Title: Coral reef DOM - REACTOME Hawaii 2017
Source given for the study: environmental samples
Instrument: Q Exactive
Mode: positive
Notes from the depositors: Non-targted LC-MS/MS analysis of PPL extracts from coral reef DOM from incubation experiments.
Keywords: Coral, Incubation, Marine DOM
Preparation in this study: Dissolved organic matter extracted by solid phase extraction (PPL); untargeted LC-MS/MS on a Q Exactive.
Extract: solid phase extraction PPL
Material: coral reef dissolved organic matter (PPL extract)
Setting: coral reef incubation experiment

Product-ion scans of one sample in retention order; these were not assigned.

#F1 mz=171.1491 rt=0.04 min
strong (>30%): 89.071 171.149
medium (5-30%): 83.086
weak (<5%): 82.961 141.090

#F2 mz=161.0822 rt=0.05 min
strong (>30%): 93.045 120.056 121.064 161.082
medium (5-30%): 79.029 92.050 95.060 96.044 107.060 108.056 111.055 119.060 134.071 136.050
weak (<5%): 78.034 80.037 80.050 81.045 84.045 94.040 94.053 105.045 110.060 121.039 133.064 137.058 144.056 146.059

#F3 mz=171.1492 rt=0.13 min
strong (>30%): 89.071 171.149
medium (5-30%): 83.086
weak (<5%): 76.779 78.540 111.304

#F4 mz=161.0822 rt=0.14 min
strong (>30%): 93.045 120.056 161.082
medium (5-30%): 79.029 92.049 95.060 96.044 107.060 108.055 111.055 119.060 121.063 134.071 136.051
weak (<5%): 78.034 80.050 81.045 94.040 94.053 105.045 110.060 137.059 144.056 146.059

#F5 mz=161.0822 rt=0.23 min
strong (>30%): 93.045 120.056 161.082
medium (5-30%): 79.029 92.049 95.060 96.044 107.060 108.056 111.055 119.060 121.063 134.071
weak (<5%): 78.034 80.050 94.040 94.053 105.045 110.060 112.050 121.040 133.064 136.051 144.056 146.059

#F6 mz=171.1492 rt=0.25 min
strong (>30%): 89.071 171.149
medium (5-30%): 83.086
weak (<5%): 82.066 118.010

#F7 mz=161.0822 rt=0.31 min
strong (>30%): 93.045 120.056 161.082
medium (5-30%): 79.029 92.050 95.060 96.044 107.060 108.056 111.055 119.060 121.064 134.071 136.051
weak (<5%): 78.034 80.037 80.050 81.045 83.061 94.040 94.053 105.045 110.060 112.051 121.040 137.058 144.056 146.059

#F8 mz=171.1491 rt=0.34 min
strong (>30%): 89.071 171.149
medium (5-30%): 83.086
weak (<5%): 96.965 153.054

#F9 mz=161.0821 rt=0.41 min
strong (>30%): 93.045 120.056 161.082
medium (5-30%): 79.029 92.049 95.060 96.044 107.060 108.056 111.055 119.060 121.063 134.071
weak (<5%): 78.034 79.042 80.050 81.045 94.040 94.052 105.045 110.060 112.051 121.040 123.055 136.051 137.059 144.056 146.059

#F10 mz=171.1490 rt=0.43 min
strong (>30%): 89.071 171.149
medium (5-30%): 83.086
weak (<5%): 98.025 111.080

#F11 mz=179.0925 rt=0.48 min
strong (>30%): 137.082
medium (5-30%): 95.060 161.082 179.093
weak (<5%): 110.071 120.055 161.060

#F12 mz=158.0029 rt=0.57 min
strong (>30%): 97.008 106.992 125.003
medium (5-30%): 78.997
weak (<5%): 148.019 158.003

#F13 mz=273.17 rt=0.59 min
strong (>30%): 90.977 273.167
medium (5-30%): 204.957
weak (<5%): 164.920

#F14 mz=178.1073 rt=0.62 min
strong (>30%): 118.086 160.097 178.107
medium (5-30%): 84.044 85.028 86.060 98.060 100.076 102.055 142.086
weak (<5%): 82.065 83.049 84.081 87.044 88.022 88.076 99.044 101.084 104.071 110.060 112.076 114.091 116.071 118.880 119.049 124.076 128.071 172.942

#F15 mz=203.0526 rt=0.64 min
strong (>30%): 203.053
medium (5-30%): 120.878
weak (<5%): 74.999 83.049 97.007 98.060 100.024 129.018 132.066 133.008 133.100 161.906 179.915 179.981 185.092 197.927

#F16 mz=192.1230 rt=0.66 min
strong (>30%): 118.086 174.113 192.123
medium (5-30%): 84.044 85.028 88.076 97.028 98.060 99.044 100.076 112.076 113.060 114.055 115.039 116.071 126.055 132.102 142.086 156.066 174.077
weak (<5%): 84.081 86.060 97.065 101.060 102.055 114.091 156.102 160.097

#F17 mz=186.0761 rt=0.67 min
strong (>30%): 126.055 138.055 144.066
medium (5-30%): 82.065 84.044 96.044 97.028 98.060 109.029 127.039 150.091 168.065 168.102 186.076
weak (<5%): 80.050 81.034 83.049 98.097 99.044 108.044 111.044 114.055 124.040 128.951 140.071 140.107 142.087 150.055

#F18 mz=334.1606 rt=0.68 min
strong (>30%): 317.134 334.160
medium (5-30%): 83.049 86.060 110.060 128.071 134.060 136.076 152.071 177.102 180.066 181.049 221.091 275.123 299.124 316.151
weak (<5%): 82.065 98.060 111.044 112.076 135.044 138.055 170.081 198.076 222.077 239.103 257.112 298.138

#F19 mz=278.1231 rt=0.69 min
strong (>30%): 278.122
medium (5-30%): 87.044 98.060 104.107 116.070 126.055 130.086 156.065 215.103 260.112
weak (<5%): 83.049 84.044 85.029 89.060 97.028 99.044 110.060 111.044 112.076 114.055 128.071 138.055 140.070 165.054 190.108 242.102 246.097 254.899

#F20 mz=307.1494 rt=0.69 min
strong (>30%): 271.129 289.139 307.151
medium (5-30%): 83.049 86.060 110.060 115.075 152.071 180.065 193.098 194.081 253.118 290.123
weak (<5%): 82.065 85.028 87.044 88.076 98.060 109.065 111.045 128.071 134.060 138.055 151.075 167.081 189.961 198.077 289.170

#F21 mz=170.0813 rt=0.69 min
strong (>30%): 83.049 84.044 111.044 128.071
medium (5-30%): 82.065 86.060 98.060 100.076 110.060 126.055 146.993 152.071 170.081
weak (<5%): 84.081 96.044 124.076 152.107

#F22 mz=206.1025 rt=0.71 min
strong (>30%): 111.044 126.055 128.071 170.081 188.092
medium (5-30%): 82.065 83.049 84.044 85.028 86.060 98.060 100.076 110.060 114.055 146.081 152.071 188.128
weak (<5%): 88.076 96.044 97.028 99.044 102.055 112.076 113.060 129.055 132.102 174.112 206.102

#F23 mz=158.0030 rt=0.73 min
strong (>30%): 97.008 106.992 125.002
medium (5-30%): 78.997
weak (<5%): 84.960 130.008 148.018 158.003

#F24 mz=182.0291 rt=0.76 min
strong (>30%): 159.013
medium (5-30%): 116.966 130.982 144.998 156.997
weak (<5%): 80.945 98.956 112.967 131.953 141.003 154.982 164.107 175.008 176.980

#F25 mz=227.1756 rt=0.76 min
strong (>30%): 100.112 209.165 227.175
medium (5-30%): 83.086
weak (<5%): 83.944 85.072 109.101

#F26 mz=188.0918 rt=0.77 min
strong (>30%): 83.049 84.044 111.044 126.055 128.071 170.081
medium (5-30%): 82.065 85.029 86.060 98.060 110.060 146.081 152.070 188.091
weak (<5%): 78.916 100.076 114.055 124.076 129.054 134.939 138.055

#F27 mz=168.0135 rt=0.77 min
strong (>30%): 130.982 144.997
medium (5-30%): 116.966
weak (<5%): 80.945 84.960 126.055 126.986 142.982 168.013

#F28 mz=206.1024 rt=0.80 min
strong (>30%): 111.044 128.071 170.081
medium (5-30%): 82.065 83.049 84.044 85.028 86.060 110.060 126.055 146.082 152.070 188.092
weak (<5%): 88.076 96.044 97.029 98.060 99.044 100.076 112.076 114.055 115.075 129.055 132.102 188.128 206.101

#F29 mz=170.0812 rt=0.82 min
strong (>30%): 83.049 111.044 128.071
medium (5-30%): 82.065 84.045 86.060 98.060 110.060 126.055 132.978 146.994 152.070 170.082
weak (<5%): 93.034 96.044 100.076 116.966 124.075 128.971 146.982

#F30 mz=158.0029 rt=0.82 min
strong (>30%): 97.008 106.992 125.003
medium (5-30%): 78.997
weak (<5%): 148.018 158.003

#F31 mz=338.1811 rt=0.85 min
strong (>30%): 98.060 118.086 160.097 174.113 338.182
medium (5-30%): 82.065 83.049 84.044 84.081 85.028 87.045 88.076 99.044 100.076 110.060 111.044 112.076 116.071 121.028 126.055 128.070 132.102 138.055 142.086 170.082 188.092 192.123 320.171

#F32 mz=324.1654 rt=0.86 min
strong (>30%): 130.086 146.081 160.097 306.154
medium (5-30%): 83.049 84.045 85.029 86.060 87.044 88.076 98.060 99.044 100.076 102.055 111.044 114.092 118.086 121.029 126.055 128.071 138.055 142.086 144.102 178.108 181.050 274.128 288.107 292.139

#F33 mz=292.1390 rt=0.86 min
strong (>30%): 130.086 274.128 292.138
medium (5-30%): 83.049 84.044 85.028 87.044 88.076 98.060 99.044 111.044 112.075 116.071 121.028 126.055 140.070 181.050 242.102 260.113
weak (<5%): 94.065 97.028 109.065 110.060 113.059 138.055 139.039 148.097 256.118

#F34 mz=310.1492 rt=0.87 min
strong (>30%): 84.045 85.028 111.044 116.070 129.055 146.081 213.123 264.868 292.136
medium (5-30%): 83.049 84.081 86.097 97.028 99.044 101.060 110.060 113.060 117.055 126.055 127.039 130.086 131.071 138.055 168.066 169.050 247.109 260.113 274.128

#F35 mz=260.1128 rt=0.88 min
strong (>30%): 88.076 242.102
medium (5-30%): 84.045 84.081 86.060 86.097 110.060 125.023 153.018 169.049 192.066 260.112
weak (<5%): 83.049 95.049 98.060 109.065 112.076 116.070 128.070 129.102 130.086 151.039 165.055 200.128 201.114 210.077 224.093 242.139

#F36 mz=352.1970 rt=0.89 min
strong (>30%): 88.076 98.060 126.055 170.081 174.113 188.092
medium (5-30%): 75.044 83.049 84.045 85.029 85.065 86.060 99.044 110.060 111.044 112.075 113.060 118.086 124.076 128.071 132.102 138.055 142.086 158.118 206.101 316.138 334.143 334.185

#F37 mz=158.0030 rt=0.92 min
strong (>30%): 97.008 106.992 125.003
medium (5-30%): 78.997
weak (<5%): 130.008 148.019 158.003

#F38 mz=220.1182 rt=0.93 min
strong (>30%): 83.049 84.045 110.060 111.044 126.055 128.071 152.071 170.081 202.107
medium (5-30%): 82.065 86.060 101.060 114.055 142.087 143.070 160.097 188.092
weak (<5%): 85.029 98.060 99.044 100.076 112.076 124.076 125.060 129.054 161.060 184.097 188.129

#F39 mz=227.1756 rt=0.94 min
strong (>30%): 100.112 209.165 227.176
weak (<5%): 83.086 121.101 135.080 209.135

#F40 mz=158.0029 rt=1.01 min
strong (>30%): 97.008 106.992 125.003
medium (5-30%): 78.997
weak (<5%): 130.008 148.019 158.003

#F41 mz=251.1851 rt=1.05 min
strong (>30%): 117.091
medium (5-30%): 175.133 187.932 223.047

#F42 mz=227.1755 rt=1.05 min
strong (>30%): 100.112 209.165 227.175
medium (5-30%): 83.086
weak (<5%): 109.065 121.101 123.080 136.823 138.064 185.928 203.939

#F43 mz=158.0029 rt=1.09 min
strong (>30%): 97.008 106.992 125.003
medium (5-30%): 78.997
weak (<5%): 148.018 158.003

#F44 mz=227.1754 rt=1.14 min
strong (>30%): 100.112 209.165 227.175
medium (5-30%): 83.086
weak (<5%): 95.085 203.938 208.944 209.136

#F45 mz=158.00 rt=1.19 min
strong (>30%): 97.008 106.992 125.003
medium (5-30%): 78.997
weak (<5%): 98.060 130.008 148.019 158.003

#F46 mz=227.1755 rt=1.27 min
strong (>30%): 100.112 227.176
medium (5-30%): 83.086 209.165
weak (<5%): 135.080 203.937 221.905

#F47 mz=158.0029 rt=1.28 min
strong (>30%): 97.008 106.992 125.003
medium (5-30%): 78.997
weak (<5%): 98.060 148.019 158.003

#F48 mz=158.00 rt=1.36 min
strong (>30%): 97.008 106.992 125.002
medium (5-30%): 78.997
weak (<5%): 148.018 158.003

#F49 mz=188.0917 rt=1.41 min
strong (>30%): 84.044 126.055 128.071 146.081
medium (5-30%): 86.060 96.044 114.055 156.065 188.092
weak (<5%): 82.029 83.049 98.060 106.086 111.044 129.055 142.050

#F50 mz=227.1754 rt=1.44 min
strong (>30%): 100.112 209.165 227.176
weak (<5%): 83.086 117.138 135.080 137.947 139.086 152.032 167.082 176.154 177.102 185.928 203.938 208.944

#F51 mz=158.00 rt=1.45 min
strong (>30%): 97.008 106.992 125.003
medium (5-30%): 78.997
weak (<5%): 98.060 148.019 158.004
